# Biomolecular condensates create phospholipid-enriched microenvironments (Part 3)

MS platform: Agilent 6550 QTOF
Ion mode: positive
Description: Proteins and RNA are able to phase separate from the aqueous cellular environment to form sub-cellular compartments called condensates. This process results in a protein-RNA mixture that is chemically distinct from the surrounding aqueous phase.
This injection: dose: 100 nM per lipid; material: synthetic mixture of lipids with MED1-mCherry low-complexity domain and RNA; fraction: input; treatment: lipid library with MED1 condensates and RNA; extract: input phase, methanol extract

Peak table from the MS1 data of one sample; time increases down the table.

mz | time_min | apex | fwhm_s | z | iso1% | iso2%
339.290 | 8.69 | 6.4e3 | 38 | - | - | -
269.247 | 8.71 | 2.0e4 | 98 | - | - | -
217.083 | 8.71 | 1.5e4 | 30 | - | - | -
309.205 | 8.71 | 1.4e4 | 71 | - | - | -
168.102 | 8.71 | 1.1e4 | 48 | - | - | -
207.066 | 8.71 | 9.6e3 | 46 | - | - | -
308.280 | 8.71 | 9.4e3 | 42 | - | - | -
269.174 | 8.71 | 9.0e3 | 48 | - | - | -
153.063 | 8.71 | 8.4e3 | 37 | - | - | -
255.123 | 8.72 | 2.2e4 | 85 | - | - | -
791.562 | 8.72 | 2.0e4 | 14 | 2 | 86 | -
341.198 | 8.72 | 1.2e4 | 48 | - | - | -
391.284 | 8.74 | 1.3e4 | 68 | - | - | -
236.096 | 8.74 | 8.5e3 | 41 | - | - | -
314.265 | 8.74 | 7.6e3 | 9 | - | - | -
421.335 | 8.74 | 6.6e3 | 37 | - | - | -
372.313 | 8.74 | 6.2e3 | 11 | - | - | -
181.051 | 8.74 | 5.4e3 | 33 | - | - | -
358.211 | 8.76 | 2.4e4 | 10 | - | - | -
363.165 | 8.76 | 8.0e3 | 11 | - | - | -
580.131 | 8.76 | 6.8e3 | 8 | - | - | -
197.120 | 8.76 | 5.7e3 | 33 | - | - | -
277.103 | 8.78 | 3.8e4 | 14 | 1 | 15 | -
253.144 | 8.78 | 1.0e4 | 51 | - | - | -
169.169 | 8.78 | 9.3e3 | 9 | - | - | -
342.060 | 8.78 | 8.4e3 | 13 | - | - | -
255.159 | 8.78 | 8.1e3 | 37 | - | - | -
212.170 | 8.78 | 7.8e3 | 42 | - | - | -
600.137 | 8.78 | 6.3e3 | 5 | - | - | -
276.159 | 8.78 | 6.1e3 | 4 | - | - | -
340.218 | 8.78 | 5.1e3 | 21 | - | - | -
233.077 | 8.79 | 5.0e4 | 13 | - | - | -
155.082 | 8.79 | 3.0e4 | 15 | - | - | -
146.045 | 8.79 | 1.6e4 | 15 | - | - | -
297.242 | 8.79 | 1.4e4 | 63 | - | - | -
328.214 | 8.79 | 9.9e3 | 47 | - | - | -
58.064 | 8.79 | 9.0e3 | 12 | - | - | -
313.146 | 8.79 | 7.6e3 | 41 | - | - | -
245.182 | 8.79 | 7.0e3 | 30 | - | - | -
622.444 | 8.81 | 9.5e3 | 10 | - | - | -
144.066 | 8.81 | 7.9e3 | 16 | - | - | -
291.158 | 8.81 | 7.5e3 | 12 | - | - | -
214.185 | 8.81 | 5.7e3 | 18 | - | - | -
250.222 | 8.81 | 5.6e3 | 30 | - | - | -
149.060 | 8.82 | 1.7e4 | 78 | - | - | -
123.082 | 8.82 | 8.1e3 | 42 | - | - | -
634.076 | 8.82 | 7.2e3 | 7 | - | - | -
356.244 | 8.82 | 7.2e3 | 41 | - | - | -
141.091 | 8.82 | 6.8e3 | 36 | - | - | -
278.209 | 8.82 | 6.6e3 | 39 | - | - | -
372.317 | 8.82 | 6.2e3 | 31 | - | - | -
194.116 | 8.82 | 5.7e3 | 10 | - | - | -
281.138 | 8.82 | 5.6e3 | 18 | - | - | -
247.205 | 8.82 | 5.3e3 | 23 | - | - | -
406.014 | 8.82 | 5.2e3 | 7 | - | - | -
268.161 | 8.82 | 5.2e3 | 8 | - | - | -
148.097 | 8.82 | 5.1e3 | 6 | - | - | -
156.080 | 8.82 | 5.0e3 | 6 | - | - | -
302.197 | 8.84 | 3.5e4 | 172 | - | - | -
148.060 | 8.84 | 3.1e4 | 20 | - | - | -
226.075 | 8.84 | 1.2e4 | 9 | - | - | -
327.289 | 8.84 | 1.1e4 | 48 | - | - | -
287.195 | 8.84 | 9.3e3 | 41 | - | - | -
216.160 | 8.84 | 6.8e3 | 36 | - | - | -
111.053 | 8.84 | 6.3e3 | 31 | - | - | -
344.281 | 8.84 | 5.1e3 | 5 | - | - | -
254.146 | 8.84 | 5.1e3 | 30 | - | - | -
179.143 | 8.84 | 4.8e3 | 6 | - | - | -
299.258 | 8.86 | 1.4e4 | 67 | - | - | -
205.159 | 8.86 | 1.1e4 | 49 | - | - | -
202.180 | 8.86 | 9.9e3 | 10 | - | - | -
612.093 | 8.86 | 8.6e3 | 10 | - | - | -
444.224 | 8.86 | 7.2e3 | 11 | - | - | -
235.204 | 8.86 | 6.0e3 | 31 | - | - | -
179.108 | 8.86 | 5.2e3 | 9 | - | - | -
122.081 | 8.87 | 3.4e4 | 86 | - | - | -
426.213 | 8.87 | 2.1e4 | 13 | 1 | 30 | -
285.211 | 8.87 | 1.4e4 | 74 | - | - | -
252.125 | 8.87 | 8.3e3 | 41 | - | - | -
212.022 | 8.87 | 6.2e3 | 9 | - | - | -
252.165 | 8.87 | 6.0e3 | 20 | - | - | -
172.098 | 8.87 | 6.0e3 | 17 | - | - | -
342.295 | 8.87 | 5.6e3 | 11 | - | - | -
280.255 | 8.87 | 5.1e3 | 28 | - | - | -
458.239 | 8.87 | 4.9e3 | 5 | - | - | -
215.067 | 8.89 | 1.9e4 | 9 | - | - | -
410.218 | 8.89 | 1.7e4 | 14 | - | - | -
355.294 | 8.89 | 1.4e4 | 66 | - | - | -
232.155 | 8.89 | 7.7e3 | 29 | - | - | -
777.546 | 8.89 | 7.7e3 | 12 | 2 | 83 | -
265.214 | 8.89 | 6.4e3 | 26 | - | - | -
353.304 | 8.89 | 5.5e3 | 24 | - | - | -
147.077 | 8.89 | 5.3e3 | 16 | - | - | -
425.372 | 8.89 | 5.2e3 | 27 | - | - | -
184.047 | 8.89 | 5.1e3 | 13 | - | - | -
411.357 | 8.91 | 7.7e3 | 30 | - | - | -
358.222 | 8.91 | 7.0e3 | 24 | - | - | -
300.242 | 8.91 | 6.2e3 | 19 | - | - | -
385.338 | 8.91 | 6.1e3 | 22 | - | - | -
299.162 | 8.91 | 6.0e3 | 24 | - | - | -
356.312 | 8.91 | 5.9e3 | 36 | - | - | -
274.201 | 8.91 | 5.3e3 | 15 | - | - | -
342.302 | 8.91 | 5.2e3 | 19 | - | - | -
217.119 | 8.91 | 4.3e3 | 7 | - | - | -
455.385 | 8.91 | 4.2e3 | 9 | - | - | -
371.318 | 8.92 | 1.3e4 | 37 | - | - | -
369.308 | 8.92 | 1.2e4 | 26 | - | - | -
239.127 | 8.92 | 1.0e4 | 5 | - | - | -
339.229 | 8.92 | 9.6e3 | 46 | - | - | -
329.271 | 8.92 | 8.4e3 | 41 | - | - | -
42.032 | 8.92 | 6.4e3 | 15 | - | - | -
104.070 | 8.92 | 6.2e3 | 14 | - | - | -
258.208 | 8.92 | 6.0e3 | 29 | - | - | -
214.087 | 8.92 | 5.7e3 | 8 | - | - | -
100.075 | 8.92 | 5.7e3 | 12 | - | - | -
359.184 | 8.92 | 5.4e3 | 19 | - | - | -
641.108 | 8.92 | 5.2e3 | 7 | - | - | -
191.143 | 8.92 | 5.0e3 | 7 | - | - | -
288.221 | 8.92 | 4.8e3 | 10 | - | - | -
323.185 | 8.94 | 1.4e4 | 72 | - | - | -
309.172 | 8.94 | 1.4e4 | 71 | - | - | -
114.065 | 8.94 | 1.3e4 | 13 | - | - | -
332.184 | 8.94 | 1.2e4 | 44 | - | - | -
814.076 | 8.94 | 9.7e3 | 16 | 2 | 54 | -
348.186 | 8.94 | 7.9e3 | 37 | - | - | -
345.236 | 8.94 | 6.8e3 | 32 | - | - | -
376.211 | 8.94 | 6.7e3 | 16 | - | - | -
203.146 | 8.94 | 5.6e3 | 27 | - | - | -
201.112 | 8.94 | 5.5e3 | 24 | - | - | -
279.230 | 8.94 | 5.3e3 | 28 | - | - | -
212.200 | 8.94 | 4.9e3 | 7 | - | - | -
309.239 | 8.94 | 4.6e3 | 11 | - | - | -
333.313 | 8.96 | 5.9e3 | 8 | - | - | -
214.122 | 8.96 | 5.4e3 | 33 | - | - | -
295.261 | 8.96 | 4.5e3 | 8 | - | - | -
712.603 | 8.96 | 4.4e3 | 4 | - | - | -
272.192 | 8.96 | 4.0e3 | 5 | - | - | -
397.342 | 8.97 | 7.7e3 | 40 | - | - | -
337.237 | 8.97 | 5.3e3 | 14 | - | - | -
228.202 | 8.97 | 5.2e3 | 7 | - | - | -
214.145 | 8.97 | 4.9e3 | 24 | - | - | -
489.132 | 8.97 | 4.8e3 | 4 | - | - | -
240.161 | 8.97 | 4.5e3 | 10 | - | - | -
152.108 | 8.97 | 4.3e3 | 11 | - | - | -
124.086 | 8.99 | 4.7e4 | 68 | - | - | -
219.100 | 8.99 | 2.4e4 | 54 | - | - | -
694.633 | 8.99 | 2.0e4 | 13 | 1 | 45 | -
197.154 | 8.99 | 1.9e4 | 91 | - | - | -
327.261 | 8.99 | 1.5e4 | 70 | - | - | -
299.229 | 8.99 | 1.4e4 | 70 | - | - | -
813.574 | 8.99 | 1.1e4 | 15 | 1 | 47 | -
710.595 | 8.99 | 1.0e4 | 10 | 1 | 50 | -
335.150 | 8.99 | 1.0e4 | 22 | - | - | -
379.250 | 8.99 | 9.5e3 | 19 | - | - | -
399.249 | 8.99 | 8.2e3 | 36 | - | - | -
740.603 | 8.99 | 7.6e3 | 12 | - | - | -
330.258 | 8.99 | 6.3e3 | 30 | - | - | -
349.306 | 8.99 | 5.8e3 | 18 | - | - | -
363.361 | 8.99 | 5.3e3 | 28 | - | - | -
474.960 | 8.99 | 5.3e3 | 5 | - | - | -
344.284 | 8.99 | 4.8e3 | 8 | - | - | -
207.132 | 8.99 | 4.8e3 | 14 | - | - | -
275.122 | 8.99 | 4.3e3 | 16 | - | - | -
692.619 | 9.01 | 3.6e4 | 14 | 1 | 53 | -
740.464 | 9.01 | 2.9e4 | 17 | 1 | 39 | -
224.128 | 9.01 | 2.2e4 | 113 | - | - | -
120.065 | 9.01 | 1.5e4 | 10 | - | - | -
385.305 | 9.01 | 1.1e4 | 46 | - | - | -
711.013 | 9.01 | 1.0e4 | 7 | - | - | -
714.587 | 9.01 | 1.0e4 | 14 | 1 | 51 | -
239.131 | 9.01 | 9.4e3 | 9 | - | - | -
357.303 | 9.01 | 7.4e3 | 26 | - | - | -
647.102 | 9.01 | 6.4e3 | 7 | - | - | -
228.164 | 9.01 | 5.6e3 | 11 | - | - | -
363.322 | 9.01 | 5.3e3 | 27 | - | - | -
331.298 | 9.01 | 4.2e3 | 14 | - | - | -
359.007 | 9.02 | 5.2e4 | 10 | 1 | 11 | -
364.099 | 9.02 | 1.8e4 | 8 | - | - | -
335.146 | 9.02 | 1.1e4 | 25 | - | - | -
713.012 | 9.02 | 1.1e4 | 7 | - | - | -
709.016 | 9.02 | 1.1e4 | 9 | - | - | -
376.993 | 9.02 | 9.1e3 | 8 | - | - | -
286.233 | 9.02 | 6.0e3 | 9 | - | - | -
374.363 | 9.02 | 5.3e3 | 4 | - | - | -
288.216 | 9.02 | 4.9e3 | 11 | - | - | -
297.210 | 9.02 | 4.7e3 | 17 | - | - | -
386.322 | 9.02 | 4.7e3 | 17 | - | - | -
662.608 | 9.04 | 5.3e4 | 14 | 1 | 48 | 43
313.243 | 9.04 | 1.5e4 | 72 | - | - | -
253.044 | 9.04 | 1.3e4 | 8 | - | - | -
166.088 | 9.04 | 7.0e3 | 6 | - | - | -
137.096 | 9.04 | 5.2e3 | 21 | - | - | -
180.139 | 9.04 | 5.0e3 | 18 | - | - | -
407.189 | 9.04 | 5.0e3 | 5 | - | - | -
378.991 | 9.04 | 5.0e3 | 5 | - | - | -
171.109 | 9.04 | 4.9e3 | 8 | - | - | -
459.270 | 9.04 | 4.7e3 | 11 | - | - | -
370.334 | 9.04 | 4.6e3 | 15 | - | - | -
289.115 | 9.06 | 3.0e4 | 10 | - | - | -
72.044 | 9.06 | 1.1e4 | 31 | - | - | -
684.578 | 9.06 | 1.0e4 | 14 | 1 | 51 | -
133.069 | 9.06 | 8.3e3 | 29 | - | - | -
334.173 | 9.06 | 8.2e3 | 38 | - | - | -
188.075 | 9.06 | 8.2e3 | 25 | - | - | -
380.130 | 9.06 | 5.3e3 | 5 | - | - | -
194.154 | 9.06 | 5.0e3 | 16 | - | - | -
681.619 | 9.06 | 4.3e3 | 9 | - | - | -
402.235 | 9.07 | 1.6e4 | 11 | 1 | 30 | -
660.592 | 9.07 | 1.4e4 | 14 | 1 | 55 | -
341.277 | 9.07 | 1.3e4 | 64 | - | - | -
357.274 | 9.07 | 1.3e4 | 23 | - | - | -
707.018 | 9.07 | 8.2e3 | 12 | - | - | -
199.136 | 9.07 | 7.7e3 | 26 | - | - | -
344.224 | 9.07 | 6.2e3 | 30 | - | - | -
213.113 | 9.07 | 5.1e3 | 22 | - | - | -
235.059 | 9.09 | 1.7e4 | 15 | - | - | -
355.321 | 9.09 | 8.8e3 | 43 | - | - | -
324.138 | 9.09 | 7.5e3 | 35 | - | - | -
296.203 | 9.09 | 6.9e3 | 33 | - | - | -
194.115 | 9.09 | 6.7e3 | 11 | - | - | -
347.330 | 9.09 | 4.8e3 | 7 | - | - | -
207.173 | 9.09 | 4.3e3 | 13 | - | - | -
638.576 | 9.11 | 3.0e4 | 14 | 1 | 44 | -
634.577 | 9.11 | 2.5e4 | 14 | 1 | 43 | -
703.022 | 9.11 | 1.5e4 | 12 | 1 | 58 | 84
640.586 | 9.11 | 1.5e4 | 13 | 1 | 42 | -
676.588 | 9.11 | 1.0e4 | 16 | 1 | 49 | -
284.201 | 9.11 | 7.6e3 | 26 | - | - | -
622.575 | 9.11 | 6.1e3 | 11 | - | - | -
285.135 | 9.11 | 5.6e3 | 29 | - | - | -
231.158 | 9.11 | 5.4e3 | 17 | - | - | -
201.149 | 9.11 | 4.6e3 | 14 | - | - | -
427.354 | 9.12 | 6.6e3 | 24 | - | - | -
341.242 | 9.12 | 6.1e3 | 22 | - | - | -
706.453 | 9.12 | 5.2e3 | 25 | - | - | -
1051.031 | 9.12 | 4.6e3 | 5 | - | - | -
708.020 | 9.12 | 4.2e3 | 6 | - | - | -
608.561 | 9.14 | 2.6e4 | 13 | 1 | 42 | -
125.071 | 9.14 | 2.3e4 | 21 | - | - | -
220.170 | 9.14 | 2.1e4 | 101 | - | - | -
399.107 | 9.14 | 2.1e4 | 36 | - | - | -
252.171 | 9.14 | 1.6e4 | 14 | - | - | -
343.257 | 9.14 | 1.3e4 | 50 | - | - | -
357.278 | 9.14 | 1.3e4 | 16 | - | - | -
346.333 | 9.14 | 1.2e4 | 13 | - | - | -
708.611 | 9.14 | 1.1e4 | 16 | 1 | 52 | 65
258.242 | 9.14 | 8.1e3 | 12 | - | - | -
259.204 | 9.14 | 7.4e3 | 8 | - | - | -
1049.031 | 9.14 | 7.3e3 | 7 | - | - | -
796.992 | 9.14 | 6.5e3 | 11 | - | - | -
643.106 | 9.14 | 6.1e3 | 12 | - | - | -
262.251 | 9.14 | 5.8e3 | 23 | - | - | -
155.106 | 9.14 | 5.8e3 | 13 | - | - | -
195.102 | 9.14 | 5.4e3 | 10 | - | - | -
275.126 | 9.14 | 5.2e3 | 8 | - | - | -
218.140 | 9.14 | 5.2e3 | 13 | - | - | -
333.314 | 9.14 | 4.5e3 | 13 | - | - | -
238.153 | 9.16 | 3.6e4 | 13 | - | - | -
353.012 | 9.16 | 3.4e4 | 13 | - | - | -
701.022 | 9.16 | 1.9e4 | 12 | 1 | 49 | -
678.603 | 9.16 | 1.7e4 | 16 | 1 | 41 | 63
641.108 | 9.16 | 1.4e4 | 16 | - | - | -
612.556 | 9.16 | 1.2e4 | 14 | 1 | 38 | -
610.570 | 9.16 | 1.2e4 | 14 | - | - | -
524.022 | 9.16 | 8.6e3 | 8 | 2 | 60 | -
575.549 | 9.16 | 8.1e3 | 13 | - | - | -
1045.037 | 9.16 | 7.8e3 | 8 | 1 | 69 | -
794.995 | 9.16 | 7.0e3 | 12 | - | - | -
606.546 | 9.16 | 6.3e3 | 10 | - | - | -
245.179 | 9.16 | 5.7e3 | 11 | - | - | -
523.023 | 9.16 | 5.3e3 | 8 | 2 | 87 | -
659.196 | 9.16 | 4.7e3 | 9 | - | - | -
297.207 | 9.16 | 4.3e3 | 8 | - | - | -
220.145 | 9.17 | 3.6e4 | 15 | - | - | -
371.000 | 9.17 | 2.0e4 | 15 | - | - | -
239.163 | 9.17 | 1.6e4 | 73 | - | - | -
650.574 | 9.17 | 1.0e4 | 14 | 1 | 49 | -
385.341 | 9.17 | 6.2e3 | 7 | - | - | -
441.370 | 9.17 | 5.7e3 | 25 | - | - | -
207.138 | 9.17 | 4.1e3 | 7 | - | - | -
139.087 | 9.19 | 1.4e4 | 20 | - | - | -
1047.034 | 9.19 | 1.1e4 | 9 | 1 | 54 | -
234.186 | 9.19 | 8.3e3 | 41 | - | - | -
561.534 | 9.19 | 7.3e3 | 11 | - | - | -
525.021 | 9.19 | 6.0e3 | 5 | - | - | -
652.587 | 9.21 | 1.4e4 | 18 | 1 | 52 | -
559.520 | 9.21 | 1.2e4 | 13 | 1 | 50 | -
474.269 | 9.21 | 1.2e4 | 47 | - | - | -
682.596 | 9.21 | 1.1e4 | 13 | 1 | 46 | -
239.126 | 9.21 | 8.2e3 | 9 | - | - | -
339.337 | 9.21 | 5.5e3 | 12 | - | - | -
327.079 | 9.21 | 5.1e3 | 8 | - | - | -
580.529 | 9.21 | 4.6e3 | 6 | - | - | -
154.123 | 9.21 | 4.6e3 | 9 | - | - | -
547.519 | 9.22 | 3.1e4 | 13 | 1 | 37 | -
719.010 | 9.22 | 1.4e4 | 13 | - | - | -
721.006 | 9.22 | 1.2e4 | 14 | - | - | -
185.092 | 9.22 | 8.7e3 | 17 | - | - | -
573.535 | 9.22 | 8.3e3 | 12 | - | - | -
835.587 | 9.22 | 7.7e3 | 10 | 2 | 92 | -
263.125 | 9.22 | 7.1e3 | 34 | - | - | -
381.239 | 9.22 | 6.5e3 | 32 | - | - | -
582.543 | 9.22 | 5.8e3 | 9 | - | - | -
336.328 | 9.22 | 5.8e3 | 11 | - | - | -
328.289 | 9.22 | 5.3e3 | 7 | - | - | -
439.388 | 9.22 | 5.2e3 | 24 | - | - | -
316.243 | 9.22 | 5.1e3 | 9 | - | - | -
429.332 | 9.22 | 5.0e3 | 27 | - | - | -
172.097 | 9.22 | 4.9e3 | 7 | - | - | -
299.162 | 9.22 | 4.8e3 | 7 | - | - | -
318.301 | 9.24 | 3.3e4 | 11 | - | - | -
138.091 | 9.24 | 3.0e4 | 69 | - | - | -
343.225 | 9.24 | 1.5e4 | 50 | - | - | -
411.286 | 9.24 | 1.5e4 | 64 | - | - | -
249.073 | 9.24 | 1.2e4 | 15 | - | - | -
383.328 | 9.24 | 1.1e4 | 18 | - | - | -
60.062 | 9.24 | 1.1e4 | 43 | - | - | -
319.300 | 9.24 | 1.1e4 | 11 | - | - | -
194.117 | 9.24 | 7.2e3 | 9 | - | - | -
227.128 | 9.24 | 5.3e3 | 13 | - | - | -
184.047 | 9.24 | 5.1e3 | 7 | - | - | -
593.489 | 9.24 | 5.1e3 | 6 | - | - | -
159.077 | 9.26 | 3.9e4 | 13 | - | - | -
371.256 | 9.26 | 1.7e4 | 74 | - | - | -
301.214 | 9.26 | 1.3e4 | 64 | - | - | -
239.156 | 9.26 | 1.3e4 | 6 | - | - | -
675.467 | 9.26 | 1.2e4 | 48 | - | - | -
262.105 | 9.26 | 9.1e3 | 13 | - | - | -
301.240 | 9.26 | 9.0e3 | 10 | - | - | -
372.996 | 9.26 | 8.5e3 | 14 | - | - | -
387.283 | 9.26 | 6.9e3 | 32 | - | - | -
359.253 | 9.26 | 6.5e3 | 35 | - | - | -
415.317 | 9.26 | 6.0e3 | 28 | - | - | -
452.482 | 9.26 | 5.8e3 | 6 | - | - | -
104.071 | 9.26 | 5.8e3 | 8 | - | - | -
414.282 | 9.26 | 4.9e3 | 21 | - | - | -
455.384 | 9.26 | 4.8e3 | 10 | - | - | -
473.265 | 9.27 | 3.5e4 | 80 | - | - | -
531.489 | 9.27 | 3.3e4 | 12 | 1 | 37 | -
173.092 | 9.27 | 2.8e4 | 14 | - | - | -
283.202 | 9.27 | 2.8e4 | 61 | - | - | -
210.134 | 9.27 | 2.3e4 | 12 | - | - | -
545.504 | 9.27 | 2.2e4 | 12 | 1 | 41 | -
533.503 | 9.27 | 1.8e4 | 11 | 1 | 34 | -
262.180 | 9.27 | 1.7e4 | 19 | - | - | -
371.289 | 9.27 | 1.2e4 | 37 | - | - | -
86.060 | 9.27 | 1.2e4 | 30 | - | - | -
399.321 | 9.27 | 1.0e4 | 41 | - | - | -
150.076 | 9.27 | 1.0e4 | 30 | - | - | -
342.295 | 9.27 | 5.9e3 | 9 | - | - | -
337.230 | 9.27 | 5.7e3 | 9 | - | - | -
335.290 | 9.27 | 5.3e3 | 14 | - | - | -
164.092 | 9.29 | 4.1e4 | 8 | - | - | -
261.146 | 9.29 | 1.8e4 | 8 | - | - | -
336.236 | 9.29 | 1.5e4 | 52 | - | - | -
332.109 | 9.29 | 1.0e4 | 7 | - | - | -
304.285 | 9.29 | 9.1e3 | 6 | - | - | -
264.196 | 9.29 | 8.5e3 | 19 | - | - | -
468.967 | 9.29 | 6.4e3 | 8 | - | - | -
722.510 | 9.29 | 6.0e3 | 29 | - | - | -
446.261 | 9.30 | 1.1e4 | 6 | - | - | -
517.473 | 9.32 | 4.2e4 | 11 | - | - | -
367.094 | 9.32 | 2.4e4 | 11 | - | - | -
461.359 | 9.32 | 2.3e4 | 52 | - | - | -
505.473 | 9.34 | 2.6e4 | 8 | - | - | -
503.458 | 9.35 | 5.2e4 | 10 | 1 | 34 | -
354.012 | 9.37 | 3.2e4 | 7 | - | - | -
412.282 | 9.37 | 2.7e4 | 43 | - | - | -
784.490 | 9.37 | 1.7e4 | 8 | - | - | -
584.488 | 9.39 | 3.0e4 | 8 | - | - | -
655.124 | 9.44 | 4.1e4 | 15 | - | - | -
660.118 | 9.44 | 3.1e4 | 6 | - | - | -
552.463 | 9.52 | 2.5e4 | 9 | - | - | -
556.458 | 9.54 | 2.5e4 | 10 | - | - | -
326.379 | 9.59 | 5.3e4 | 10 | - | - | -
526.447 | 9.59 | 3.0e4 | 11 | - | - | -
331.101 | 9.59 | 2.9e4 | 25 | - | - | -
209.118 | 9.62 | 1.8e4 | 40 | - | - | -
370.367 | 9.63 | 2.3e4 | 7 | - | - | -
360.363 | 9.67 | 2.4e4 | 10 | - | - | -
572.454 | 9.67 | 1.7e4 | 9 | - | - | -
306.130 | 9.69 | 3.0e4 | 13 | - | - | -
323.135 | 9.69 | 2.6e4 | 44 | - | - | -
312.326 | 9.69 | 2.4e4 | 10 | - | - | -
238.116 | 9.69 | 1.6e4 | 39 | - | - | -
149.023 | 9.69 | 1.5e4 | 37 | - | - | -
317.056 | 9.69 | 1.4e4 | 9 | - | - | -
342.336 | 9.70 | 3.6e4 | 9 | - | - | -
326.205 | 9.70 | 2.8e4 | 49 | - | - | -
302.197 | 9.70 | 2.5e4 | 43 | - | - | -
570.471 | 9.70 | 1.6e4 | 8 | - | - | -
260.166 | 9.70 | 1.6e4 | 35 | - | - | -
197.153 | 9.70 | 1.5e4 | 36 | - | - | -
138.091 | 9.72 | 3.1e4 | 39 | - | - | -
298.347 | 9.72 | 1.6e4 | 8 | - | - | -
208.170 | 9.72 | 1.4e4 | 34 | - | - | -
279.161 | 9.72 | 1.3e4 | 17 | - | - | -
203.067 | 9.73 | 5.1e4 | 9 | - | - | -
473.265 | 9.73 | 3.4e4 | 42 | - | - | -
284.295 | 9.73 | 2.5e4 | 11 | - | - | -
